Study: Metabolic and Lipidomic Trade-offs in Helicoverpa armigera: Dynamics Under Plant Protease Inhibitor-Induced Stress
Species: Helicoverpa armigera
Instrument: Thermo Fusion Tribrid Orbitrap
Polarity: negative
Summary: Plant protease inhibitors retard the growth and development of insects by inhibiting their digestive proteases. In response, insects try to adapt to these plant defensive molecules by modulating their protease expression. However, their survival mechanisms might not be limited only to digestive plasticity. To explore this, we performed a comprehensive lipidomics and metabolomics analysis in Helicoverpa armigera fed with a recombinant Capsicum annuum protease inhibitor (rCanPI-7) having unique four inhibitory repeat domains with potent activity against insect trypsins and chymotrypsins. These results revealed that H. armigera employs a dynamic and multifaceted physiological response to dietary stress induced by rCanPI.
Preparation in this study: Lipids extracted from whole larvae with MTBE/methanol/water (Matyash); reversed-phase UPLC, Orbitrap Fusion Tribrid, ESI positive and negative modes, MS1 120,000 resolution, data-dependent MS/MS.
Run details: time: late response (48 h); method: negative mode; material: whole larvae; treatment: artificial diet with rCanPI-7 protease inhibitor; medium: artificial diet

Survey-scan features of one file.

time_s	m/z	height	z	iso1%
695	730.561	6.2e4	1	24
695	607.533	5.9e4	-	-
695	717.558	4.5e4	1	37
695	871.582	3.8e4	-	-
695	736.574	2.5e4	-	-
695	748.589	2.2e4	-	-
695	475.417	1.4e4	-	-
695	737.559	1.2e4	-	-
696	742.595	4.8e4	1	39
696	742.606	3.9e4	-	-
696	828.616	1.9e4	-	-
696	724.562	1.6e4	-	-
696	872.502	1.5e4	1	60
696	803.610	1.1e4	-	-
698	773.542	3.5e4	-	-
698	826.506	2.9e4	1	42
698	661.506	2.2e4	1	50
698	801.577	2.1e4	-	-
700	533.459	4.4e4	1	32
700	806.547	1.7e4	-	-
700	780.517	1.4e4	1	59
702	836.544	7.7e4	1	56
702	946.504	5.8e4	1	44
702	800.503	5.5e4	1	42
702	605.481	3.7e4	1	48
702	862.520	3.2e4	-	-
702	574.500	2.5e4	-	-
702	952.552	1.9e4	1	54
702	868.490	1.8e4	-	-
702	904.531	1.5e4	1	52
702	977.549	1.4e4	-	-
702	1014.494	1.3e4	-	-
702	894.491	9.9e3	-	-
704	689.564	8.9e4	1	53
704	812.581	5.4e4	1	51
704	827.593	4.3e4	-	-
704	764.605	3.7e4	1	29
704	667.464	3.2e4	1	49
704	650.538	3.1e4	1	32
704	882.594	2.9e4	1	46
704	861.595	2.0e4	1	53
704	579.466	1.4e4	-	-
704	910.584	1.1e4	-	-
705	614.539	4.8e4	1	42
705	714.546	4.1e4	-	-
705	616.510	3.2e4	1	46
705	798.531	2.5e4	1	43
705	1159.723	1.7e4	1	81
705	691.303	1.3e4	-	-
705	888.536	1.1e4	-	-
705	794.574	1.0e4	-	-
707	804.523	3.6e4	1	50
707	862.539	3.0e4	-	-
707	1008.541	2.7e4	1	56
707	846.549	2.4e4	1	58
707	804.649	1.5e4	-	-
709	805.535	5.0e4	1	34
709	798.615	4.7e4	1	38
709	201.144	2.9e4	-	-
709	786.611	2.1e4	-	-
709	592.533	2.0e4	-	-
709	706.526	1.8e4	1	44
709	201.147	1.4e4	-	-
709	201.394	1.4e4	-	-
709	898.450	1.1e4	-	-
709	628.510	9.4e3	-	-
711	775.569	9.7e4	-	-
711	580.533	5.1e4	-	-
711	694.527	2.9e4	1	51
711	775.535	2.7e4	-	-
711	804.637	2.5e4	-	-
711	732.574	2.4e4	-	-
711	804.510	2.4e4	1	76
711	775.680	1.5e4	-	-
711	804.662	1.4e4	-	-
711	197.474	1.4e4	-	-
711	797.846	1.4e4	-	-
711	953.585	1.4e4	1	72
711	811.400	1.3e4	-	-
711	980.566	1.1e4	-	-
711	749.583	1.0e4	-	-
713	713.563	7.7e4	1	60
713	598.499	4.2e4	-	-
713	873.595	3.7e4	1	36
713	833.555	3.3e4	1	34
713	600.495	1.9e4	1	38
713	676.516	1.8e4	1	60
713	782.057	1.8e4	-	-
713	769.226	1.7e4	-	-
713	562.522	1.4e4	-	-
713	768.518	1.4e4	-	-
713	495.479	1.1e4	-	-
713	901.547	1.0e4	-	-
713	618.506	9.3e3	-	-
714	816.624	6.6e4	-	-
714	775.655	2.9e4	-	-
714	824.547	2.8e4	1	48
714	439.417	2.5e4	-	-
714	670.565	1.8e4	1	43
714	838.598	1.5e4	1	49
714	859.560	1.2e4	-	-
716	830.543	7.8e4	-	-
716	828.628	6.0e4	-	-
716	716.577	3.7e4	-	-
716	775.667	2.2e4	-	-
716	633.560	1.0e4	-	-
718	702.547	1.0e5	1	46
718	776.567	5.4e4	-	-
718	727.511	4.5e4	-	-
718	726.502	4.1e4	1	46
718	207.652	1.2e4	-	-
720	862.520	9.2e4	1	46
720	727.415	8.2e4	-	-
720	728.414	6.6e4	1	43
720	727.534	6.4e4	-	-
720	831.535	2.2e4	-	-
720	347.173	1.9e4	-	-
720	855.586	1.6e4	-	-
720	200.599	1.5e4	-	-
720	830.514	1.5e4	-	-
722	924.598	4.6e4	-	-
722	207.649	3.4e4	-	-
722	727.604	1.5e4	-	-
722	207.898	1.4e4	-	-
722	207.775	1.2e4	-	-
722	634.544	1.1e4	-	-
722	776.419	1.0e4	-	-
723	561.490	3.2e4	1	46
723	718.545	1.2e4	-	-
723	703.580	1.1e4	-	-
723	535.475	9.9e3	-	-
725	831.548	6.1e4	-	-
725	728.529	5.9e4	-	-
725	663.523	4.0e4	1	49
725	830.528	2.6e4	-	-
725	777.565	2.3e4	-	-
725	582.548	1.9e4	1	45
725	728.510	1.6e4	-	-
725	618.525	1.4e4	1	37
725	837.752	1.2e4	-	-
725	607.497	1.2e4	-	-
725	687.472	1.1e4	-	-
725	572.434	1.0e4	-	-
727	467.412	8.3e4	1	32
727	606.550	6.5e4	1	32
727	714.548	5.7e4	1	43
727	818.640	5.3e4	-	-
727	800.629	4.8e4	1	46
727	847.583	2.6e4	1	47
727	672.581	1.7e4	1	45
727	637.507	1.7e4	-	-
727	914.557	1.5e4	-	-
727	696.542	1.2e4	-	-
729	594.549	1.3e4	-	-
729	775.422	1.1e4	-	-
729	535.400	9.7e3	-	-
730	807.626	8.0e4	1	47
730	880.532	4.5e4	1	48
730	611.515	2.6e4	-	-
730	1176.088	2.2e4	-	-
730	783.565	1.6e4	-	-
730	830.669	1.5e4	-	-
730	635.564	1.3e4	-	-
732	820.551	9.4e4	1	53
732	796.588	9.4e4	1	46
732	678.531	6.6e4	1	46
732	720.543	5.8e4	1	44
732	642.525	5.6e4	1	44
732	564.537	4.7e4	1	32
732	778.577	2.5e4	-	-
732	610.582	1.9e4	-	-
732	708.543	1.0e4	-	-
734	838.558	8.7e4	1	49
734	738.510	3.4e4	-	-
734	716.562	2.5e4	1	53
734	1161.738	2.1e4	1	69
734	888.535	2.0e4	-	-
734	630.525	1.8e4	1	58
734	910.625	1.7e4	1	59
734	802.641	1.1e4	-	-
734	875.612	1.0e4	-	-
734	669.544	1.0e4	-	-
734	802.519	9.7e3	1	60
734	758.591	9.5e3	-	-
736	808.549	1.0e5	1	47
736	627.532	6.4e4	1	46
736	1188.753	5.2e4	-	-
736	858.722	2.9e4	1	53
736	704.550	2.2e4	-	-
736	771.616	1.5e4	-	-
736	695.494	9.5e3	-	-
738	293.213	8.4e4	1	23
738	1034.556	6.9e4	1	53
738	888.555	3.7e4	1	67
738	792.577	3.3e4	1	48
738	955.600	3.2e4	1	54
738	725.613	2.7e4	-	-
738	851.621	2.5e4	1	82
738	876.535	2.1e4	1	45
738	649.554	2.0e4	-	-
738	906.547	1.9e4	1	48
738	692.451	1.4e4	-	-
738	980.563	1.2e4	-	-
740	886.580	7.0e4	1	58
740	678.569	3.1e4	1	47
740	1102.544	2.7e4	1	64
740	809.596	2.1e4	1	52
740	882.623	1.7e4	1	41
740	688.567	1.5e4	-	-
740	1008.541	1.4e4	-	-
740	684.580	1.3e4	-	-
740	718.597	1.0e4	-	-
740	1047.549	9.5e3	-	-
741	899.612	9.9e4	1	54
741	810.564	5.7e4	1	50
741	602.530	4.4e4	1	41
741	930.507	2.3e4	1	49
741	954.568	2.0e4	1	58
741	956.542	1.7e4	1	57
741	878.552	1.5e4	-	-
741	1023.587	1.3e4	-	-
741	992.586	1.3e4	-	-
741	1170.532	1.2e4	-	-
743	698.596	9.0e4	1	51
743	979.561	2.6e4	-	-
743	786.518	2.5e4	-	-
743	728.598	2.4e4	-	-
743	894.549	2.1e4	1	54
743	632.540	2.0e4	1	39
743	599.530	1.5e4	-	-
743	680.548	1.5e4	-	-
743	710.556	1.1e4	-	-
743	1000.740	1.1e4	-	-
743	682.601	1.1e4	-	-
743	799.561	9.3e3	-	-
745	722.558	6.8e4	1	47
745	656.541	6.2e4	1	44
745	937.589	5.8e4	1	48
745	614.529	5.8e4	1	39
745	932.524	5.6e4	1	51
745	734.556	4.2e4	1	58
745	925.595	3.8e4	1	60
745	967.600	2.5e4	1	54
745	779.584	2.5e4	-	-
745	826.644	2.0e4	-	-
745	1000.511	1.9e4	-	-
745	686.596	1.3e4	-	-
745	993.579	1.3e4	-	-
745	767.585	1.2e4	-	-
745	737.595	1.0e4	-	-
745	481.333	9.4e3	-	-
745	596.564	9.4e3	-	-
747	608.564	5.4e4	-	-
747	626.529	3.8e4	-	-
747	620.563	3.7e4	1	45
747	844.652	3.5e4	1	52
747	784.587	2.2e4	-	-
747	728.523	2.0e4	-	-
747	1005.576	1.7e4	1	68
747	854.508	1.5e4	-	-
747	628.526	1.4e4	-	-
747	741.592	1.4e4	-	-
747	859.574	1.3e4	-	-
747	692.546	1.2e4	-	-
747	832.648	1.0e4	-	-
749	395.390	6.6e4	1	24
749	804.622	3.6e4	1	23
749	754.530	3.2e4	-	-
749	729.594	2.0e4	-	-
749	840.613	1.9e4	-	-
749	696.580	1.6e4	-	-
749	441.395	1.5e4	-	-
749	311.187	9.8e3	-	-
750	815.602	8.4e4	-	-
750	639.522	3.2e4	-	-
750	881.526	1.8e4	-	-
750	792.591	1.4e4	-	-
752	949.734	1.0e4	-	-
754	467.447	7.0e4	-	-
754	1026.526	5.7e4	1	56
754	889.627	3.9e4	1	60
754	655.509	2.8e4	-	-
754	867.556	2.4e4	-	-
754	1094.512	2.2e4	-	-
754	882.586	2.0e4	1	60
754	948.517	1.7e4	-	-
754	980.585	1.5e4	1	57
754	563.505	1.5e4	-	-
754	1162.509	1.2e4	-	-
754	710.581	1.1e4	-	-
754	957.614	9.5e3	-	-
756	959.542	5.8e4	-	-
756	912.597	5.4e4	1	54
756	665.537	5.1e4	-	-
756	726.627	3.1e4	-	-
757	840.574	4.0e4	-	-
757	724.573	3.9e4	1	61
757	846.667	2.4e4	-	-
757	648.552	1.9e4	-	-
757	611.582	9.8e3	-	-
759	748.573	7.6e4	-	-
759	814.551	3.2e4	1	53
759	736.572	2.8e4	1	33
759	1189.763	2.0e4	1	72
761	712.611	5.1e4	-	-
761	658.556	4.2e4	1	54
761	700.611	3.1e4	1	55
761	902.630	2.9e4	-	-
761	635.582	1.9e4	-	-
763	780.592	6.1e4	1	54
763	960.554	5.6e4	-	-
763	622.578	2.0e4	-	-
763	709.579	1.9e4	-	-
764	798.603	9.1e4	1	48
764	969.615	1.9e4	1	42
764	882.539	1.5e4	-	-
764	495.442	1.1e4	-	-
764	208.152	1.0e4	-	-
766	981.614	5.1e4	1	48
766	874.580	4.9e4	1	48
766	706.562	3.5e4	1	41
766	801.521	2.0e4	1	44
766	866.589	1.5e4	-	-
766	955.725	1.4e4	-	-
766	916.567	1.1e4	-	-
766	592.568	1.0e4	-	-
768	768.592	9.0e4	1	51
768	527.448	7.4e4	1	33
768	822.581	6.3e4	1	59
768	744.593	5.7e4	1	53
768	901.626	5.2e4	-	-
768	832.561	3.0e4	1	28
768	1049.602	2.4e4	1	56
768	832.572	2.0e4	1	42
768	942.567	1.9e4	1	43
768	836.579	1.6e4	1	45
768	812.580	1.4e4	-	-
770	1104.558	5.5e4	1	60
770	884.601	5.2e4	-	-
770	890.569	3.9e4	1	50
770	740.642	2.7e4	1	61
770	952.587	2.0e4	1	48
770	958.556	1.9e4	1	76
770	706.600	1.6e4	-	-
772	630.561	5.3e4	1	40
772	660.572	3.1e4	1	44
772	883.617	2.7e4	-	-
772	929.576	2.3e4	1	54
772	708.578	1.6e4	-	-
772	738.587	1.6e4	1	69
772	997.563	1.3e4	1	60
772	1094.529	1.1e4	-	-
772	886.606	9.5e3	-	-
773	1007.591	6.7e4	1	51
773	793.601	6.3e4	1	43
773	770.608	4.1e4	1	46
773	1075.579	3.8e4	-	-
773	861.588	3.5e4	1	57
773	1172.545	2.9e4	1	43
773	1143.566	2.3e4	1	41
773	952.628	2.2e4	-	-
773	716.598	2.2e4	-	-
773	1026.543	1.6e4	1	63
775	672.571	8.3e4	1	50
775	694.600	6.3e4	1	49
775	743.606	3.7e4	1	35
775	1028.541	3.2e4	1	50
775	714.627	3.1e4	1	42
775	636.594	2.6e4	-	-
775	961.557	2.5e4	-	-
775	1065.550	1.2e4	-	-
775	633.561	1.1e4	-	-
775	786.602	1.1e4	-	-
775	950.526	1.1e4	-	-
777	641.537	4.6e4	1	42
777	724.611	2.2e4	-	-
777	1096.528	2.1e4	1	57
777	631.508	2.1e4	1	49
777	642.560	2.0e4	1	52
777	992.851	1.3e4	-	-
777	1020.616	1.2e4	-	-
779	835.655	6.8e4	1	50
779	849.599	2.2e4	-	-
779	1063.589	2.2e4	-	-
779	917.586	1.3e4	-	-
781	959.756	9.7e4	1	66
781	1076.582	1.8e4	-	-
781	903.642	1.8e4	1	52
782	826.595	9.1e4	1	51
782	957.741	7.4e4	1	63
782	994.598	6.7e4	1	52
782	850.594	5.0e4	1	48
782	931.725	4.3e4	1	69
782	894.581	4.0e4	1	52
782	423.421	2.5e4	-	-
782	986.570	1.6e4	-	-
782	984.569	1.3e4	-	-
782	795.617	1.1e4	-	-
784	1062.586	3.8e4	-	-
784	848.596	2.7e4	-	-
